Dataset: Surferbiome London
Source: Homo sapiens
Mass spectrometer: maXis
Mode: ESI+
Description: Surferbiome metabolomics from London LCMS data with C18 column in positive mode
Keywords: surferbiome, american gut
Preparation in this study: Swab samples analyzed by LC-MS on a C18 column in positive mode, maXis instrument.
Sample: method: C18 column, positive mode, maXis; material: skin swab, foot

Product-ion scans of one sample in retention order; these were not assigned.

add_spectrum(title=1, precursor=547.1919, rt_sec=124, mz_values=[121.0460, 149.0639, 187.0987, 233.0781, 283.1490, 337.1048, 338.1071, 339.1057, 343.1897, 365.1277], intensity_values=[48, 68, 66, 231, 72, 999, 261, 55, 46, 52])

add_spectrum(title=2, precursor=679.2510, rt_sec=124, mz_values=[137.0673, 185.0785, 225.0716, 287.0682, 337.1044, 338.1069, 339.1383, 365.1368, 366.1389, 367.1446], intensity_values=[32, 29, 29, 31, 355, 174, 31, 999, 201, 33])

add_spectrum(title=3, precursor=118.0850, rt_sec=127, mz_values=[81.0702, 118.0857], intensity_values=[198, 999])

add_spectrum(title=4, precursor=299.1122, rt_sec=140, mz_values=[175.1141, 183.0638, 200.1086, 203.0688, 265.1456, 265.1505, 268.0745, 275.0978, 277.0738, 297.1544], intensity_values=[272, 317, 283, 369, 421, 272, 999, 302, 757, 298])

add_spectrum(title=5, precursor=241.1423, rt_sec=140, mz_values=[121.0962, 132.0991, 139.0736, 149.0952, 205.0881, 205.1241, 223.1326, 225.1491, 231.1177, 241.1398], intensity_values=[147, 158, 203, 201, 206, 285, 264, 191, 152, 999])

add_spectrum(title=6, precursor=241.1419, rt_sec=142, mz_values=[95.0497, 123.0779, 165.0876, 181.1243, 183.0979, 197.1266, 199.0627, 223.1335, 234.0765, 241.1419], intensity_values=[355, 274, 302, 311, 352, 523, 286, 386, 311, 999])

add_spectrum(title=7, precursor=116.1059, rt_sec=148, mz_values=[90.9535, 109.8948, 116.1061], intensity_values=[110, 133, 999])

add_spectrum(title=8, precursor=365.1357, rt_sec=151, mz_values=[151.0370, 167.0690, 211.0755, 223.0950, 251.0983, 266.0898, 314.1649, 363.1949, 363.2487, 365.1353], intensity_values=[91, 97, 116, 131, 90, 89, 92, 92, 171, 999])

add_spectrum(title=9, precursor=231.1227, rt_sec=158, mz_values=[111.0779, 121.1017, 139.1120, 157.0850, 167.1062, 175.0955, 185.1139, 195.1019, 213.1144, 231.1248], intensity_values=[168, 180, 188, 290, 236, 189, 141, 155, 310, 999])

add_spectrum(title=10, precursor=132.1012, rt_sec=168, mz_values=[86.0937, 87.1029, 91.0538, 103.0386, 103.0548, 111.0165, 114.0658, 115.0764, 132.0999], intensity_values=[206, 102, 67, 89, 73, 128, 97, 80, 999])

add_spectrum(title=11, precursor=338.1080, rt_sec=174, mz_values=[118.0863, 161.0921, 219.0998, 223.0900, 281.1347, 284.1156, 291.1310, 296.1997, 309.1642, 338.1104], intensity_values=[352, 226, 272, 204, 195, 231, 212, 204, 201, 999])

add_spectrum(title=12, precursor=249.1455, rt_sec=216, mz_values=[128.0827, 133.1028, 161.0981, 174.0966, 213.1520, 215.1309, 218.0946, 229.0795, 241.0776, 249.1482], intensity_values=[140, 165, 162, 160, 172, 150, 140, 140, 150, 999])

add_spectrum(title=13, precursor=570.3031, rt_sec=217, mz_values=[125.0926, 165.0898, 181.0471, 184.0733, 185.0783, 207.1020, 363.1796, 567.3107, 568.3188, 570.3061], intensity_values=[112, 128, 115, 999, 111, 79, 88, 192, 108, 948])

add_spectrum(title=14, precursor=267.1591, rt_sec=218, mz_values=[91.0445, 125.0948, 127.1105, 165.0914, 169.0895, 183.1053, 195.1032, 237.0944, 237.1499, 251.1731], intensity_values=[653, 634, 653, 701, 644, 999, 912, 855, 644, 931])

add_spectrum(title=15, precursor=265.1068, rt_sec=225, mz_values=[123.0555, 173.0572, 173.1303, 183.1167, 205.0833, 207.1029, 208.1026, 217.0809, 249.1484, 265.1093], intensity_values=[481, 550, 574, 793, 999, 531, 512, 780, 706, 806])

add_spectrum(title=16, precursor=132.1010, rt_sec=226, mz_values=[86.0745, 86.0957, 87.1003, 113.9683, 116.9952, 132.1012], intensity_values=[111, 304, 113, 94, 90, 999])

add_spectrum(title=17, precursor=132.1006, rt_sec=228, mz_values=[86.0946, 87.0955, 109.1478, 113.9627, 115.0210, 132.1001], intensity_values=[539, 38, 31, 103, 125, 999])

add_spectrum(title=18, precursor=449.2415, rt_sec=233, mz_values=[125.0941, 143.1056, 189.1111, 227.1265, 241.1049, 243.1201, 245.1392, 295.1482, 414.2239, 431.2266], intensity_values=[341, 335, 338, 867, 386, 424, 964, 412, 332, 999])

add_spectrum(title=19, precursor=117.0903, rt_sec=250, mz_values=[100.0740, 117.0932], intensity_values=[999, 214])

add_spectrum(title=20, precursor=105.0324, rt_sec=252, mz_values=[87.0418, 105.0325], intensity_values=[105, 999])

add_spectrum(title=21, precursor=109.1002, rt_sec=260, mz_values=[81.0989, 97.0251, 97.1093, 109.1002], intensity_values=[48, 116, 33, 999])

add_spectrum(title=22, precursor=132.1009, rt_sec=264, mz_values=[75.0421, 86.0956, 113.9639, 116.9714, 132.1024], intensity_values=[73, 636, 81, 87, 999])

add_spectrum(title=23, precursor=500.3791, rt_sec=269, mz_values=[117.0924, 175.1337, 176.1336, 257.1009, 261.1088, 483.3519, 484.2667, 484.3578, 498.1947, 500.3779], intensity_values=[295, 127, 162, 153, 999, 428, 129, 233, 175, 233])

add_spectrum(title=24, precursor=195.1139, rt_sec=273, mz_values=[82.9880, 93.0641, 94.0736, 105.0317, 112.0872, 123.1171, 137.1096, 139.0544, 149.1301, 193.2415], intensity_values=[999, 323, 385, 312, 395, 302, 333, 666, 333, 354])

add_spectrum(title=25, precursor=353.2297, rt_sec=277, mz_values=[83.0945, 111.0752, 119.0835, 123.0488, 123.0841, 191.1060, 292.2341, 308.1897, 351.2126, 353.2268], intensity_values=[237, 247, 230, 271, 241, 237, 234, 237, 795, 999])

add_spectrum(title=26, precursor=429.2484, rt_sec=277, mz_values=[118.0854, 133.1005, 243.1205, 359.2593, 393.2341, 395.2837, 411.2378, 413.2542, 427.2233, 429.2421], intensity_values=[809, 824, 817, 759, 999, 926, 984, 890, 656, 751])

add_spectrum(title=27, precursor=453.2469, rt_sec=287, mz_values=[125.0960, 143.1040, 169.1255, 173.0960, 189.1270, 223.1432, 233.0815, 395.1656, 451.2658, 453.2412], intensity_values=[167, 135, 111, 107, 107, 136, 169, 114, 260, 999])

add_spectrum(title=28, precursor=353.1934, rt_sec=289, mz_values=[107.0832, 123.1127, 167.1059, 167.1271, 171.0997, 289.2175, 317.2056, 337.2108, 351.2153, 353.1947], intensity_values=[304, 215, 669, 254, 297, 205, 205, 243, 378, 999])

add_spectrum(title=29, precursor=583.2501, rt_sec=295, mz_values=[159.1126, 267.1601, 269.1351, 337.1058, 337.1629, 338.1053, 549.3000, 580.3120, 581.2903, 581.3376], intensity_values=[87, 127, 196, 999, 97, 265, 88, 122, 341, 80])

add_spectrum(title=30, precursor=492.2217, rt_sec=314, mz_values=[105.0336, 117.0905, 149.0215, 149.0593, 163.0748, 164.0778, 221.1161, 295.1174, 369.1367, 475.1981], intensity_values=[433, 148, 357, 326, 999, 216, 344, 169, 144, 159])

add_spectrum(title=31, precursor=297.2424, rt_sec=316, mz_values=[95.0839, 133.0639, 149.1344, 149.1667, 169.1240, 182.1669, 261.2226, 279.2310, 280.2268, 281.2125], intensity_values=[680, 736, 527, 506, 520, 520, 555, 999, 687, 958])

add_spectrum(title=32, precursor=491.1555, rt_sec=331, mz_values=[105.0322, 149.0591, 160.9893, 273.0787, 334.0967, 335.1001, 336.0944, 371.0796, 475.1063, 476.1092], intensity_values=[106, 154, 117, 31, 999, 150, 45, 59, 146, 42])

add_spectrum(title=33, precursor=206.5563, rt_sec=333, mz_values=[95.0827, 105.0334, 160.9877, 166.0991, 171.0934, 188.0706, 188.1388, 190.0632, 194.9703, 197.0118], intensity_values=[260, 999, 333, 260, 223, 284, 231, 252, 260, 240])

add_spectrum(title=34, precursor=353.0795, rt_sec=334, mz_values=[81.0684, 95.0886, 99.0821, 102.8612, 106.0671, 108.0809, 179.1024, 263.1471, 292.1899, 353.0759], intensity_values=[269, 241, 255, 255, 305, 241, 230, 234, 244, 999])

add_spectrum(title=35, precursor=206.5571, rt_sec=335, mz_values=[105.0312, 123.0423, 130.0430, 149.0967, 160.9923, 168.9965, 178.9988, 186.1104, 195.0503, 196.1124], intensity_values=[999, 212, 255, 215, 227, 223, 466, 321, 286, 208])

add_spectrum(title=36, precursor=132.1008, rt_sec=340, mz_values=[86.0949, 87.0952, 113.0659, 113.9639, 132.1022], intensity_values=[558, 118, 88, 125, 999])

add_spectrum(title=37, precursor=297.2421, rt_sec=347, mz_values=[89.0595, 141.0847, 179.1090, 261.2186, 263.2017, 277.2172, 279.1601, 279.2327, 295.2175, 297.2445], intensity_values=[782, 591, 643, 999, 808, 643, 730, 956, 999, 626])

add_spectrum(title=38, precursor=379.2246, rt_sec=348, mz_values=[149.0564, 175.0150, 176.0192, 193.0253, 249.0869, 250.0901, 305.1512, 306.1523, 323.1614, 379.2247], intensity_values=[48, 999, 92, 270, 285, 52, 216, 42, 87, 583])

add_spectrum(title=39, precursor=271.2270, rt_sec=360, mz_values=[97.1005, 109.1002, 111.1214, 123.1151, 135.0756, 137.1283, 207.2099, 217.1921, 235.2078, 271.2281], intensity_values=[163, 166, 123, 160, 131, 126, 240, 180, 129, 999])

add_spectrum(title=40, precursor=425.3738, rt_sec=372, mz_values=[159.0796, 163.0728, 180.9903, 203.1892, 294.2800, 322.3104, 322.3573, 323.3122, 365.1336, 425.3741], intensity_values=[39, 70, 79, 40, 41, 999, 37, 303, 40, 198])

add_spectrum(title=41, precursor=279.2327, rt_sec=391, mz_values=[93.0694, 107.0844, 153.1260, 173.1331, 223.1706, 233.1335, 233.2274, 243.2100, 261.2232, 279.2330], intensity_values=[181, 212, 295, 157, 145, 244, 144, 210, 225, 999])

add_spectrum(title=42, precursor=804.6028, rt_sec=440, mz_values=[133.0819, 168.1062, 309.2153, 465.3376, 493.3292, 494.3324, 787.5803, 801.4561, 801.5174, 804.6010], intensity_values=[251, 215, 183, 423, 601, 185, 210, 206, 183, 999])

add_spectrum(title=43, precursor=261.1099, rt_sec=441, mz_values=[127.1061, 133.0983, 143.1019, 160.0655, 165.1681, 199.0631, 225.1226, 243.1362, 249.0376, 261.1113], intensity_values=[102, 64, 82, 111, 80, 77, 117, 80, 80, 999])

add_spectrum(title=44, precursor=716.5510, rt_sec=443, mz_values=[87.0415, 89.0601, 261.1198, 285.2794, 355.2782, 371.2433, 406.3276, 699.5208, 700.5294, 716.5532], intensity_values=[139, 195, 132, 136, 134, 156, 334, 205, 134, 999])

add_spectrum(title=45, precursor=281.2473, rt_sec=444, mz_values=[83.0852, 97.0985, 123.1129, 135.1160, 153.1258, 161.1308, 175.1483, 245.2266, 263.2388, 281.2508], intensity_values=[927, 787, 657, 632, 820, 762, 569, 695, 999, 690])

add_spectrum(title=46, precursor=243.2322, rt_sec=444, mz_values=[101.0585, 103.0751, 131.1061, 137.1350, 156.0818, 187.1642, 197.2360, 205.1928, 209.1153, 243.2328], intensity_values=[364, 364, 340, 335, 281, 285, 310, 325, 285, 999])

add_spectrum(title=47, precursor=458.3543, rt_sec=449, mz_values=[127.0365, 153.0194, 181.0095, 199.0203, 273.0987, 397.3511, 440.3531, 441.3392, 442.3387, 458.3529], intensity_values=[184, 164, 188, 518, 189, 171, 170, 285, 163, 999])

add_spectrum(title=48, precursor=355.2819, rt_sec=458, mz_values=[115.0744, 127.1096, 141.1207, 155.1457, 163.0797, 163.1559, 265.2458, 321.3116, 332.3079, 355.2847], intensity_values=[115, 237, 117, 140, 138, 112, 117, 181, 134, 999])

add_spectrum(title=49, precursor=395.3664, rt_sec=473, mz_values=[95.0836, 121.1007, 133.0991, 135.1131, 159.1128, 377.3300, 378.3315, 393.3008, 393.3551, 395.3661], intensity_values=[172, 230, 176, 188, 200, 201, 221, 306, 174, 999])

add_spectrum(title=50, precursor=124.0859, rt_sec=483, mz_values=[91.9075, 97.0976, 124.0865], intensity_values=[40, 86, 999])

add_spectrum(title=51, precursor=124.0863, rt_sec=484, mz_values=[123.0575, 123.0895, 124.0376, 124.0863], intensity_values=[74, 118, 107, 999])

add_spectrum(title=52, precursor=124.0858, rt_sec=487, mz_values=[123.0921, 123.9656, 124.0165, 124.0362, 124.0864], intensity_values=[100, 54, 29, 89, 999])

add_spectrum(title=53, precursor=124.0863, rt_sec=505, mz_values=[107.0602, 124.0869], intensity_values=[81, 999])

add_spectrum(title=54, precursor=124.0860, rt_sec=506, mz_values=[83.0601, 99.9506, 107.8681, 124.0870], intensity_values=[74, 97, 63, 999])

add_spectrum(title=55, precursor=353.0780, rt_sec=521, mz_values=[103.0751, 124.0830, 151.0938, 173.1695, 252.1243, 257.1519, 280.0459, 287.1762, 292.1290, 351.2158], intensity_values=[351, 387, 422, 428, 351, 351, 327, 327, 357, 999])

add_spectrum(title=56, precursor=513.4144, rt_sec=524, mz_values=[82.9426, 124.1164, 137.1002, 204.1521, 337.1048, 367.1517, 477.3944, 481.4315, 511.3978, 513.4171], intensity_values=[71, 90, 75, 95, 81, 75, 70, 117, 186, 999])

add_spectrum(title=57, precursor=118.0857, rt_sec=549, mz_values=[106.1448, 108.9401, 118.0830], intensity_values=[248, 259, 999])

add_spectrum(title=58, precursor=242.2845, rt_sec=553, mz_values=[106.9453, 111.1109, 154.0051, 164.0841, 181.0793, 183.0883, 192.0307, 226.1856, 238.2559, 242.2856], intensity_values=[62, 81, 66, 84, 76, 88, 52, 57, 53, 999])

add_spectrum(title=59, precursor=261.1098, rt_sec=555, mz_values=[82.9442, 92.0276, 180.1147, 207.1048, 219.0967, 219.1438, 235.1241, 245.1408, 249.7938, 261.1112], intensity_values=[78, 95, 73, 98, 75, 73, 81, 101, 84, 999])

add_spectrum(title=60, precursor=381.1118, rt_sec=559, mz_values=[97.1057, 111.9592, 156.1366, 176.0855, 216.1005, 279.1556, 362.3152, 363.3085, 379.1625, 381.1145], intensity_values=[413, 444, 419, 407, 370, 395, 370, 617, 542, 999])

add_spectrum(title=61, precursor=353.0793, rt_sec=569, mz_values=[226.9549, 244.1776, 258.8253, 298.1740, 310.9149, 324.2085, 335.3043, 351.1834, 351.2172, 353.0831], intensity_values=[478, 279, 331, 270, 279, 275, 294, 644, 999, 857])

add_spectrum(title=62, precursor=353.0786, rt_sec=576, mz_values=[90.9742, 98.9357, 172.1245, 173.1666, 174.9368, 249.1061, 250.1237, 334.3031, 351.2139, 353.0813], intensity_values=[335, 368, 478, 351, 368, 335, 329, 368, 999, 521])

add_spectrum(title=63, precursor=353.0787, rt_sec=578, mz_values=[128.9546, 149.0669, 216.9257, 226.9511, 230.1365, 283.9810, 310.1606, 335.2776, 351.2120, 353.0817], intensity_values=[544, 651, 589, 544, 562, 571, 598, 634, 999, 660])

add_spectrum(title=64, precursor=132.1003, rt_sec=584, mz_values=[86.0950, 86.8765, 87.1008, 98.9711, 117.9594, 132.0999], intensity_values=[763, 36, 192, 16, 101, 999])

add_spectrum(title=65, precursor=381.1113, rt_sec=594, mz_values=[88.1059, 159.1138, 166.0917, 233.0806, 243.9444, 246.1350, 284.0186, 339.2430, 341.2450, 363.3107], intensity_values=[840, 968, 919, 729, 999, 968, 761, 999, 698, 840])

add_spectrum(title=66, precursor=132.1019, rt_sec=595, mz_values=[79.8898, 86.0155, 86.0954, 121.9687, 132.0986], intensity_values=[416, 216, 999, 311, 938])

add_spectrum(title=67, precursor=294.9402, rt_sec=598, mz_values=[80.9451, 131.0696, 173.1564, 177.1763, 178.8897, 199.0770, 214.9137, 226.9518, 235.1364, 237.0882], intensity_values=[463, 419, 411, 705, 397, 492, 411, 999, 360, 404])
